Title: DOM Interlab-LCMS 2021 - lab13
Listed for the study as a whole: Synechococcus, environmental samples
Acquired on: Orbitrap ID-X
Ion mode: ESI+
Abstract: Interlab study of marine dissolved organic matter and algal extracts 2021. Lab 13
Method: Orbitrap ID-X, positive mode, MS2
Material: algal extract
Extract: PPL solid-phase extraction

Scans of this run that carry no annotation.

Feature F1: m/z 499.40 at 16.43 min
91.07	593
159.12	579
160.13	23
173.54	66
227.18	999
228.18	61
283.46	22
295.23	31
363.29	62

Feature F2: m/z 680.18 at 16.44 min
173.54	171
184.26	168
483.94	118
484.94	182
485.95	128
495.76	158
503.98	146
551.88	129
664.11	202
680.19	999

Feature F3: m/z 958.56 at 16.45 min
173.54	999
190.00	82
361.37	88
411.54	93
506.14	98
661.02	156
688.37	95
696.18	117
756.11	230
868.22	108

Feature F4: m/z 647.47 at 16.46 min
91.07	689
159.12	519
172.68	182
173.54	999
173.55	282
227.18	995
261.15	191
307.20	808
335.55	236
443.31	305

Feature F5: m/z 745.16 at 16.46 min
173.54	252
189.30	146
213.32	76
245.38	467
313.59	999
314.59	217
483.85	473
484.85	231
519.88	679
705.17	115

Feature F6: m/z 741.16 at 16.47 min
93.16	60
121.22	125
167.27	87
173.54	243
241.38	515
242.39	74
313.58	334
314.59	89
479.85	999
480.85	537

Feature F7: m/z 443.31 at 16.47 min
91.07	999
130.12	48
146.85	47
150.61	41
159.12	413
173.54	66
227.18	200
239.14	217
261.15	152
307.20	275

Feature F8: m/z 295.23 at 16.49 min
59.11	63
65.04	47
84.03	34
91.07	999
141.27	34
142.97	37
159.12	358
173.53	39
173.54	269
227.18	68

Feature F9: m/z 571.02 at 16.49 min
87.13	64
89.15	973
130.22	62
133.22	954
177.29	268
283.46	65
327.53	67
371.60	999
372.60	250
571.02	294

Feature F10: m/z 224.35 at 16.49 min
93.16	596
114.08	979
132.11	370
155.14	999
156.13	400
165.22	338
179.17	685
183.17	782
201.17	507
224.35	878

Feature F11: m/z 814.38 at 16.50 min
90.49	18
90.60	18
173.55	11
313.58	19
339.59	23
497.80	136
498.81	48
557.88	68
558.89	24
814.38	999

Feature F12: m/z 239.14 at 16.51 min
79.29	66
89.15	999
91.07	241
96.08	70
133.22	355
154.04	63
173.55	229
176.55	76
215.10	65
239.39	74

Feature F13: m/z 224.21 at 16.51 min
93.16	385
114.08	999
138.10	205
142.10	507
155.14	215
156.13	267
160.13	203
165.22	248
201.17	221
224.35	657

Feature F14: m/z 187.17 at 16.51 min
62.99	244
88.11	471
119.09	437
120.09	624
142.12	899
143.13	999
145.13	450
146.12	427
173.54	470
187.31	312

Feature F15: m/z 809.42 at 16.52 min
173.54	205
313.58	999
314.59	230
355.64	269
356.64	127
373.66	123
594.10	375
595.11	286
612.13	343
613.14	269

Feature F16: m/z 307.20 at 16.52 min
63.04	332
66.76	29
91.07	999
130.12	581
159.12	34
173.54	67
198.17	68
239.14	44
254.78	31
266.23	35

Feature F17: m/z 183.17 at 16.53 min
57.00	28
59.99	338
101.06	329
114.08	146
119.09	999
129.09	34
142.10	31
142.12	785
155.14	34
173.54	32

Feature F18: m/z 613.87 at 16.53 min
87.13	22
89.15	276
133.22	250
146.85	26
173.54	27
177.29	76
271.25	42
371.60	21
415.67	245
613.87	999

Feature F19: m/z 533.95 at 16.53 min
89.15	89
133.22	60
133.99	38
173.54	345
249.39	849
250.40	114
357.50	87
488.30	46
533.90	42
533.95	999

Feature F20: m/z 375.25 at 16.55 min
63.04	51
91.07	999
130.12	135
159.12	203
173.54	453
239.14	103
261.15	114
295.55	51
307.20	49
312.21	93

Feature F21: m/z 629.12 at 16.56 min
89.15	938
133.22	694
177.29	201
265.46	194
357.50	150
415.67	999
588.13	426
589.14	347
629.00	155
629.12	381

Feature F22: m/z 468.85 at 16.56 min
89.15	656
133.22	605
173.55	190
177.29	130
195.32	57
239.39	128
283.46	999
284.46	154
451.81	104
468.85	56

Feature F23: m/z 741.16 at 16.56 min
121.22	99
139.25	46
167.27	62
173.55	111
241.38	500
242.39	73
313.58	277
314.59	70
479.85	999
480.85	427

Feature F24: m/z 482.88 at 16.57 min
89.15	635
130.22	84
133.22	533
173.54	145
177.29	181
283.46	999
284.46	183
465.84	58
482.88	66
482.94	83

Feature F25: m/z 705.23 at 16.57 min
173.55	94
244.47	132
266.55	151
284.58	220
492.97	92
510.99	999
512.00	522
529.02	639
530.03	288
705.17	77

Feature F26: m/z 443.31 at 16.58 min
91.07	999
159.12	369
173.54	76
173.55	87
217.11	44
227.18	255
239.14	174
261.15	142
307.20	316
430.28	22

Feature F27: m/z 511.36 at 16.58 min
89.15	107
91.07	999
133.22	136
159.12	421
173.54	182
173.54	633
227.18	548
239.14	247
261.15	200
307.20	662

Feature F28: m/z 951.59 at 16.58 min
153.28	58
279.51	227
280.51	76
313.58	455
314.59	234
353.62	197
354.62	73
592.08	739
593.09	999
593.14	61

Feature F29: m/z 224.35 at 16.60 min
93.16	346
114.08	999
138.10	234
142.10	480
156.13	298
160.13	216
165.22	247
183.17	213
201.17	245
224.35	592

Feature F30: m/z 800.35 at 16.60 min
146.85	49
173.54	81
292.68	44
318.43	45
325.11	46
497.80	183
498.81	80
543.85	109
755.15	172
800.35	999

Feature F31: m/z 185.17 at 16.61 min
61.99	125
117.09	542
118.10	637
121.08	234
140.13	999
141.14	995
144.12	566
173.54	133
182.20	79
185.17	128

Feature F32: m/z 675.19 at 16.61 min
200.40	155
266.55	147
284.58	280
285.58	51
302.61	75
448.90	50
466.92	999
467.93	383
484.95	646
485.96	296

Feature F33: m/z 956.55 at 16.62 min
173.54	311
173.55	999
331.81	102
339.62	101
377.42	132
453.55	114
527.70	106
660.02	223
661.02	128
702.07	109

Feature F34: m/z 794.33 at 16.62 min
159.12	359
227.18	299
307.20	319
309.59	657
313.58	999
497.80	303
498.80	426
566.04	757
567.05	308
755.15	661

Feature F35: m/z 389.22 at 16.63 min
91.07	999
130.12	76
159.12	87
173.54	178
173.55	56
185.07	214
239.14	197
253.13	106
261.15	113
307.20	52

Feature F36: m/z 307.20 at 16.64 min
63.04	123
91.07	999
130.12	308
159.12	39
173.54	219
190.42	23
198.17	29
209.27	23
239.14	41
284.61	22

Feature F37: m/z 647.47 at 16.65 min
91.07	599
159.12	592
173.54	421
173.55	309
227.18	999
239.14	225
307.20	783
375.25	128
439.64	111
443.31	343

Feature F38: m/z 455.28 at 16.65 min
91.07	999
146.84	72
146.85	96
159.12	256
173.54	121
239.14	361
239.39	140
261.15	116
307.20	262
345.14	75

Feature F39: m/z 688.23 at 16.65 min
84.13	254
96.14	242
126.18	394
144.21	999
320.58	255
338.60	440
350.62	475
398.69	317
670.21	770
671.21	559

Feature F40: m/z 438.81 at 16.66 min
89.15	466
133.22	433
151.25	36
173.54	31
177.29	62
195.32	50
239.39	999
240.39	62
357.50	122
421.77	42

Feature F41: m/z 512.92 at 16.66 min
89.15	828
91.07	252
133.22	876
173.54	253
177.29	205
283.46	157
309.20	222
327.53	999
328.53	181
512.92	142

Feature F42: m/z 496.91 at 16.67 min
89.15	642
133.22	580
173.54	167
173.55	128
177.29	141
239.39	53
283.46	999
284.46	141
479.87	67
496.91	40

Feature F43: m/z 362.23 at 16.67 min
68.23	60
91.07	999
118.24	63
140.79	65
159.12	443
173.54	202
173.55	119
185.07	156
200.19	73
227.18	245

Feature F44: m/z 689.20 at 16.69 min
84.13	242
126.18	305
144.21	816
338.60	261
339.61	238
351.62	259
399.69	245
494.98	249
671.21	999
672.22	394

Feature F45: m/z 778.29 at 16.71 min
173.54	75
227.18	69
228.28	123
298.43	143
508.87	67
556.94	124
710.24	999
711.24	500
721.18	188
733.14	344

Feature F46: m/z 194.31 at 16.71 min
58.12	215
107.16	120
112.08	25
135.18	921
149.21	26
173.54	102
176.25	121
194.31	999

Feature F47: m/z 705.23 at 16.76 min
173.54	56
244.47	142
266.55	192
284.58	240
492.97	88
510.99	999
512.00	520
529.02	671
530.03	279
687.20	62

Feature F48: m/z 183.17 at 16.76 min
57.00	35
59.99	293
101.06	302
114.08	243
119.09	999
129.09	38
132.11	39
142.10	43
142.12	769
155.14	39

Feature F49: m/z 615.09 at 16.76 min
87.13	82
89.15	978
133.22	999
146.84	71
146.86	73
177.29	244
221.36	101
415.67	820
416.67	121
615.09	426

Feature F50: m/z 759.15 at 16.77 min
139.21	319
167.24	303
173.54	834
241.35	433
259.37	275
313.58	999
314.59	225
497.84	729
498.85	355
539.82	132

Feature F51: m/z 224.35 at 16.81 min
93.16	479
114.08	999
132.11	364
155.14	982
156.13	369
160.13	334
179.17	485
183.17	724
201.17	360
224.35	768

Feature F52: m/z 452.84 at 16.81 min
89.15	654
91.07	148
133.22	427
145.27	76
155.22	99
173.54	157
177.29	71
239.39	999
317.51	90
371.53	107

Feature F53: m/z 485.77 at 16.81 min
85.19	30
89.15	41
91.07	35
155.16	99
173.54	125
313.56	29
313.58	999
314.59	257
440.28	76
449.71	75

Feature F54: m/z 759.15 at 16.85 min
139.21	325
167.24	293
241.35	497
259.37	306
313.58	999
314.59	265
479.81	142
497.84	683
498.85	229
539.82	111

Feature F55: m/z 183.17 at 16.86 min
57.00	66
59.99	288
95.15	78
101.06	288
114.08	310
119.09	999
129.09	46
142.10	54
142.12	753
155.14	65

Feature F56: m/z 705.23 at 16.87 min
173.55	80
244.47	96
266.55	161
284.58	223
285.58	56
492.97	70
510.99	999
512.00	379
529.02	500
530.03	263

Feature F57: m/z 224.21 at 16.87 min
93.16	379
114.08	999
132.11	324
155.14	896
156.13	291
160.13	316
179.17	441
183.17	667
201.17	342
224.35	659

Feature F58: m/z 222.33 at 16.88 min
58.12	478
91.14	304
112.08	447
113.08	574
119.17	399
135.18	298
141.10	661
159.13	284
178.30	402
222.33	999

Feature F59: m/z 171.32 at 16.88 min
55.11	330
70.13	83
72.12	961
81.08	69
83.17	261
89.16	606
130.29	192
146.84	72
146.85	121
171.32	999

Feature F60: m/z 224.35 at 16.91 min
93.16	335
114.08	999
132.11	363
142.10	327
155.14	926
160.13	332
179.17	328
183.17	722
201.17	283
224.35	594

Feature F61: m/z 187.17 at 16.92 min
88.11	507
119.09	454
120.09	523
122.09	265
142.12	883
143.13	999
145.13	364
146.13	370
187.17	190
187.31	254

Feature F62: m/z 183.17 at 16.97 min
57.00	78
59.99	292
95.15	56
101.06	306
114.08	407
119.09	999
132.11	56
142.10	56
142.12	698
155.14	64

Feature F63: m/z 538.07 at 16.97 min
98.74	22
130.12	26
151.57	23
173.54	60
281.57	312
282.56	999
283.56	156
299.60	298
300.61	90
538.07	309

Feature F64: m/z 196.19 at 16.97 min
51.99	39
73.01	317
91.04	196
93.06	26
114.08	999
127.10	53
132.11	191
150.11	22
155.14	220
173.54	28

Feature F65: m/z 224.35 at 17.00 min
93.16	296
114.08	999
132.11	328
142.10	326
155.14	864
160.13	308
179.17	297
183.17	659
201.17	250
224.35	484
